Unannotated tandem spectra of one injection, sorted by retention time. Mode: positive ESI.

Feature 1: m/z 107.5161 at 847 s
97.9484 [76] 86.0038 [76] 85.9443 [100]

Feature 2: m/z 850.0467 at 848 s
850.0539 [16] 810.0185 [7] 809.0043 [10] 808.0026 [100] 694.0021 [7] 675.9810 [9] 655.9704 [5] 625.7772 [6] 563.9536 [6] 236.9574 [5]

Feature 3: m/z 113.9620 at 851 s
113.9623 [100] 110.9604 [1] 107.9735 [2] 102.9530 [3] 100.9428 [16] 90.9463 [23]

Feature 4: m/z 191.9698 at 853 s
191.9703 [100] 173.9604 [34] 168.9508 [32] 167.9804 [14] 167.9498 [20] 150.9667 [46] 150.9306 [27] 148.9727 [14] 132.9560 [52] 85.8717 [17]

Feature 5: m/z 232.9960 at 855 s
209.9773 [27] 192.9790 [28] 192.9433 [30] 191.9709 [100] 190.9881 [66] 189.9715 [17] 173.9592 [34] 155.0766 [16] 132.9578 [21] 131.9503 [27]

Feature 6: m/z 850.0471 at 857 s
850.0475 [34] 809.0079 [22] 808.0010 [100] 675.9858 [13] 655.9817 [6] 583.9811 [4] 563.9645 [4] 497.7618 [4] 339.9423 [4] 245.9380 [8]

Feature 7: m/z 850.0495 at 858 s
850.0508 [61] 809.0115 [14] 807.9972 [100] 675.9841 [13] 594.4824 [6] 563.9612 [8] 543.9518 [5] 451.9553 [5] 319.9449 [5] 193.0139 [5]

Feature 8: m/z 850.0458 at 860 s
850.0475 [33] 808.9975 [28] 808.0041 [100] 807.6974 [5] 675.9778 [15] 665.7504 [4] 563.9630 [8] 543.9613 [7] 319.9227 [5] 234.9622 [5]

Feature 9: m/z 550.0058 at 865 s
537.9992 [19] 537.0031 [23] 528.9810 [21] 527.9874 [28] 527.4781 [36] 527.0018 [100] 525.9835 [53] 517.9863 [23] 290.9594 [22] 115.9645 [26]

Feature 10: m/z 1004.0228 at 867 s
944.9940 [22] 943.9920 [100] 941.4579 [8] 939.9683 [9] 922.0187 [21] 788.5916 [13] 716.5906 [8] 642.5352 [8] 520.8239 [14] 509.5740 [9]

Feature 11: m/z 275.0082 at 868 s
251.9877 [36] 233.9874 [44] 232.9923 [19] 215.9886 [33] 214.9839 [63] 211.9966 [19] 191.9689 [100] 173.9839 [20] 173.9594 [20] 132.9593 [28]

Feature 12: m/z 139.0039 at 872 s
139.0063 [7] 126.9734 [28] 125.9591 [5] 120.9987 [5] 117.9546 [5] 116.9825 [23] 99.9472 [8] 99.0661 [5] 98.9743 [100] 96.9923 [4]

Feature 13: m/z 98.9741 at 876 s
98.9742 [100] 96.0050 [15] 87.0026 [15] 78.9992 [6] 77.9953 [9]

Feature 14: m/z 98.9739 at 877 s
98.9747 [100] 97.0026 [2] 87.0042 [2] 79.0007 [5]

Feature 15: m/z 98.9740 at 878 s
98.9743 [100] 96.0092 [6] 87.0023 [17] 83.9991 [3] 77.9986 [7]

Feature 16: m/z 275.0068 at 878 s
251.9915 [56] 233.9892 [33] 215.9841 [22] 191.9703 [100] 189.9842 [29] 189.0029 [19] 173.9600 [94] 155.9711 [21] 142.9560 [26] 132.9569 [72]

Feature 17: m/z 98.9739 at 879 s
98.9731 [100] 97.0269 [4] 90.9473 [3] 77.9984 [9]

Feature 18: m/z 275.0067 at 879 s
251.9957 [19] 233.9871 [40] 214.9802 [36] 209.9852 [31] 192.9768 [23] 191.9692 [100] 173.9608 [40] 168.9259 [27] 142.9512 [29] 132.9549 [47]

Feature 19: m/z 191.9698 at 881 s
191.9704 [100] 174.9740 [22] 173.9588 [33] 169.0275 [7] 150.9681 [9] 149.9540 [11] 148.9841 [8] 146.9954 [10] 135.0438 [9] 132.9579 [27]

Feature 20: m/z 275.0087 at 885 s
251.9904 [16] 233.9778 [18] 215.9909 [23] 214.9852 [52] 209.9765 [19] 191.9695 [100] 190.9858 [11] 173.9601 [32] 167.9684 [10] 132.9562 [12]

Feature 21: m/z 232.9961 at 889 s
232.9940 [25] 219.9622 [23] 209.9808 [33] 191.9726 [38] 190.9854 [24] 189.9855 [29] 174.9828 [19] 173.9583 [100] 142.9510 [53] 132.9568 [41]

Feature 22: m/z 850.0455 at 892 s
850.0568 [36] 809.0016 [24] 808.0016 [100] 807.8964 [7] 675.9820 [21] 670.6210 [5] 583.9603 [11] 563.9620 [12] 411.9461 [5] 134.9945 [7]

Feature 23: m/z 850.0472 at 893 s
850.0500 [26] 809.0060 [18] 807.9975 [100] 807.8946 [6] 697.7729 [3] 696.0026 [4] 675.9814 [16] 602.3231 [3] 289.9483 [4] 165.9381 [4]

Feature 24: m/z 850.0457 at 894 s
850.0448 [43] 810.0081 [4] 809.0063 [19] 807.9986 [100] 695.9742 [5] 675.9813 [11] 655.9666 [5] 543.9562 [9] 228.9047 [6] 175.9913 [8]

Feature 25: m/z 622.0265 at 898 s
622.0283 [100] 356.8464 [8] 331.9589 [9] 311.9456 [8] 294.9433 [7] 290.9266 [10] 287.9472 [11] 263.9507 [9] 245.9361 [8] 205.9852 [7]

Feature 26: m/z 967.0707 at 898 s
936.0655 [13] 923.0071 [32] 922.0174 [100] 921.8909 [11] 789.9915 [18] 735.9850 [9] 677.9799 [16] 565.9713 [9] 491.4472 [9] 115.0232 [9]

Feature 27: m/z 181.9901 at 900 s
176.9797 [13] 165.0500 [12] 160.9713 [13] 158.9754 [12] 141.9567 [63] 139.9975 [14] 116.9862 [24] 113.9589 [30] 98.9741 [100] 97.9677 [66]

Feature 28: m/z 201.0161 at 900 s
177.0082 [19] 175.9831 [19] 158.9967 [12] 158.9754 [13] 158.0089 [8] 157.9727 [23] 134.9946 [10] 116.9834 [42] 98.9746 [100] 74.9359 [6]

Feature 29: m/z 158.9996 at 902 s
152.9708 [9] 135.0010 [12] 134.9550 [14] 133.9630 [8] 116.9866 [38] 115.9774 [7] 115.0263 [9] 113.9630 [7] 112.9851 [12] 98.9755 [100]

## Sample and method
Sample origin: Mus musculus
Mass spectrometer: Bruker impact HD (Q-TOF)
Preparation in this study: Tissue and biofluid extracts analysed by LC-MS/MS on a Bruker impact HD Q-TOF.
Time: embryonic day 17.5
Project: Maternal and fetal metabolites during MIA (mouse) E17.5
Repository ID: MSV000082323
